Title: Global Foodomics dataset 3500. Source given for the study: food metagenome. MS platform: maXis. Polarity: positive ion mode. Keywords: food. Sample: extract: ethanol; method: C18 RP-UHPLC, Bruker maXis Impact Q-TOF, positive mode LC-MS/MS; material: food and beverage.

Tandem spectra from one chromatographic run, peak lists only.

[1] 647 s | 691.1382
184.0742 = 5%, 223.0640 = 14%, 224.0622 = 6%, 225.0593 = 10%, 227.0438 = 4%, 285.0067 = 7%, 286.0107 = 4%, 299.0618 = 16%, 300.0635 = 8%, 301.0569 = 12%, 302.0515 = 5%, 355.0666 = 10%, 356.0660 = 9%, 357.0674 = 15%, 358.0778 = 6%, 361.0316 = 4%, 689.4973 = 10%, 691.1394 = 100%

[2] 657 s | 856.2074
91.0563 = 2%, 184.0738 = 100%, 185.0749 = 4%, 223.0620 = 5%, 225.0573 = 4%, 285.0111 = 3%, 297.0859 = 3%, 299.0648 = 6%, 300.0621 = 3%, 301.0579 = 4%, 355.0672 = 13%, 356.0722 = 8%, 357.0689 = 14%, 358.0685 = 6%, 359.0332 = 5%, 360.0278 = 3%, 361.0264 = 4%, 371.1026 = 3%, 372.1000 = 4%, 373.1017 = 6%, 374.0975 = 2%, 429.0884 = 2%, 430.0959 = 3%, 431.0831 = 3%, 432.0838 = 2%, 447.1198 = 2%, 854.5670 = 10%, 856.2077 = 43%

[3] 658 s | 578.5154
576.4999 = 11%, 578.5131 = 100%

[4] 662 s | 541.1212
149.0454 = 2%, 167.0556 = 2%, 239.0981 = 1%, 281.0501 = 2%, 299.0581 = 3%, 300.0656 = 3%, 301.0575 = 6%, 302.0583 = 2%, 346.9658 = 2%, 417.0372 = 2%, 541.1217 = 100%

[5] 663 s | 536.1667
73.0468 = 3%, 147.0672 = 7%, 149.0447 = 25%, 151.0449 = 3%, 167.0555 = 30%, 168.0557 = 4%, 223.0638 = 6%, 225.0436 = 9%, 239.0924 = 8%, 240.0929 = 5%, 281.0520 = 14%, 282.0504 = 5%, 283.0438 = 4%, 299.0618 = 100%, 300.0639 = 26%, 301.0605 = 18%, 326.9668 = 3%, 342.0129 = 2%, 344.9768 = 15%, 345.9798 = 6%, 346.9740 = 4%, 359.0299 = 15%, 360.0324 = 4%, 361.0284 = 3%, 415.0376 = 22%, 416.0381 = 9%, 417.0365 = 7%, 503.1075 = 4%

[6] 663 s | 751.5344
124.9987 = 3%, 184.0732 = 100%, 185.0770 = 6%, 577.5125 = 4%, 607.5114 = 3%, 608.5089 = 4%, 611.4969 = 3%, 615.5158 = 4%, 751.5294 = 25%

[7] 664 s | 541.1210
73.0469 = 1%, 147.0688 = 1%, 149.0450 = 2%, 150.0437 = 1%, 167.0548 = 3%, 168.0561 = 1%, 169.0483 = 1%, 223.0623 = 1%, 225.0509 = 1%, 239.0965 = 1%, 241.0923 = 1%, 281.0513 = 1%, 282.0498 = 1%, 283.0467 = 2%, 299.0612 = 5%, 300.0622 = 4%, 301.0596 = 5%, 302.0573 = 2%, 303.0578 = 1%, 344.9763 = 1%, 346.9778 = 1%, 359.0240 = 1%, 360.0268 = 1%, 361.0232 = 1%, 416.0325 = 1%, 417.0305 = 2%, 418.0358 = 1%, 541.1208 = 100%

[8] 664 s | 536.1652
91.0566 = 3%, 147.0629 = 5%, 149.0443 = 25%, 167.0551 = 30%, 168.0552 = 7%, 169.0543 = 4%, 221.0841 = 5%, 223.0624 = 10%, 225.0445 = 9%, 226.0451 = 3%, 239.0951 = 14%, 281.0533 = 16%, 282.0533 = 5%, 283.0424 = 3%, 299.0625 = 100%, 300.0626 = 35%, 301.0592 = 19%, 326.9643 = 3%, 344.9770 = 21%, 345.9760 = 7%, 346.9784 = 4%, 359.0293 = 13%, 360.0294 = 4%, 415.0362 = 26%, 416.0384 = 13%, 417.0363 = 6%, 503.1005 = 6%, 504.1101 = 4%

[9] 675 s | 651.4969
592.5207 = 4%, 648.1093 = 5%, 648.4281 = 4%, 649.1312 = 3%, 649.4437 = 3%, 651.4976 = 100%

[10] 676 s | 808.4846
164.0082 = 3%, 167.9818 = 6%, 184.0734 = 29%, 185.9923 = 3%, 373.2111 = 9%, 415.2213 = 4%, 480.2455 = 5%, 487.2204 = 7%, 552.2457 = 6%, 553.2422 = 3%, 671.5042 = 4%, 769.4849 = 2%, 804.5565 = 2%, 805.5518 = 3%, 808.4883 = 100%

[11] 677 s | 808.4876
167.9816 = 3%, 184.0726 = 28%, 185.0722 = 2%, 373.2076 = 8%, 415.2237 = 3%, 480.2606 = 4%, 487.2193 = 8%, 552.2466 = 3%, 671.4993 = 3%, 805.5649 = 4%, 808.4858 = 100%

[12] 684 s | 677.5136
675.4986 = 2%, 677.5131 = 100%

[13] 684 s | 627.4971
560.5069 = 6%, 624.0392 = 3%, 627.4963 = 100%

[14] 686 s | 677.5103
675.4991 = 4%, 677.5131 = 100%

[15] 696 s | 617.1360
73.0476 = 7%, 151.0364 = 7%, 167.0545 = 13%, 169.0529 = 9%, 239.0960 = 14%, 240.0971 = 8%, 241.0915 = 16%, 285.0115 = 6%, 287.0059 = 17%, 288.0055 = 9%, 289.0070 = 8%, 301.0617 = 23%, 302.0590 = 12%, 303.0564 = 8%, 355.0724 = 8%, 356.0736 = 21%, 357.0683 = 38%, 358.0667 = 39%, 359.0652 = 26%, 360.0721 = 9%, 417.0369 = 7%, 419.0320 = 9%, 420.9983 = 9%, 477.9932 = 10%, 540.0071 = 15%, 558.0213 = 9%, 615.1406 = 100%, 617.1360 = 45%

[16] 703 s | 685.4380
682.5269 = 1%, 685.4357 = 100%

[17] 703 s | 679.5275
495.2663 = 3%, 496.2681 = 2%, 551.3323 = 6%, 552.3354 = 2%, 607.3920 = 6%, 608.3973 = 4%, 663.4598 = 4%, 664.4592 = 1%, 677.4487 = 1%, 679.5287 = 100%

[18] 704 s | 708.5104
439.2039 = 11%, 495.1898 = 3%, 495.2649 = 64%, 496.2715 = 17%, 497.2774 = 5%, 551.3307 = 82%, 552.3261 = 33%, 553.3337 = 8%, 607.2760 = 3%, 607.3925 = 100%, 608.3962 = 42%, 609.3999 = 18%, 639.4978 = 6%, 663.4536 = 99%, 664.4618 = 48%, 665.4575 = 14%, 705.4890 = 4%, 705.5419 = 12%, 706.5483 = 6%, 708.5104 = 7%

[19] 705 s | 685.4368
685.4367 = 100%

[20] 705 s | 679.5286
439.2019 = 1%, 495.2677 = 11%, 496.2718 = 3%, 497.2794 = 1%, 551.3277 = 14%, 552.3293 = 5%, 553.3353 = 1%, 607.3926 = 13%, 608.3923 = 5%, 609.4078 = 1%, 663.4532 = 11%, 664.4542 = 4%, 665.4577 = 1%, 677.4669 = 1%, 679.5280 = 100%

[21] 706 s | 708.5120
363.1716 = 2%, 383.1416 = 3%, 439.2098 = 15%, 440.2095 = 4%, 495.2658 = 70%, 496.2707 = 29%, 497.2751 = 5%, 551.3301 = 100%, 552.3331 = 36%, 553.3382 = 5%, 607.3915 = 94%, 608.3942 = 40%, 609.3956 = 6%, 663.4567 = 78%, 664.4588 = 32%, 665.4691 = 8%, 705.4652 = 3%, 705.5419 = 17%, 706.5419 = 9%

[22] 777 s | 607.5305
605.4210 = 3%, 607.5277 = 100%

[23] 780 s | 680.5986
680.5952 = 100%

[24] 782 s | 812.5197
120.9660 = 25%, 164.0077 = 48%, 167.9801 = 5%, 184.0721 = 12%, 441.2347 = 8%, 487.2209 = 16%, 488.2222 = 6%, 649.5136 = 26%, 650.5230 = 11%, 671.5018 = 100%, 672.4991 = 44%, 673.5035 = 15%, 680.5928 = 8%, 769.4808 = 53%, 770.4899 = 29%, 771.4896 = 5%, 808.4861 = 10%, 809.4919 = 41%, 810.5118 = 9%, 810.5992 = 5%, 812.5244 = 85%

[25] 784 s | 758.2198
149.0445 = 19%, 167.0556 = 34%, 184.0737 = 25%, 221.0870 = 7%, 225.0439 = 28%, 239.0956 = 52%, 240.0935 = 8%, 281.0531 = 16%, 285.0089 = 8%, 299.0623 = 100%, 300.0623 = 28%, 301.0608 = 9%, 341.0173 = 8%, 344.9756 = 12%, 355.0699 = 30%, 356.0706 = 13%, 359.0285 = 47%, 360.0283 = 14%, 361.0274 = 10%, 415.0348 = 31%, 416.0352 = 12%, 417.0352 = 11%, 429.0894 = 34%, 430.0927 = 12%, 431.0860 = 8%, 503.1054 = 19%, 504.1113 = 9%, 505.1102 = 12%
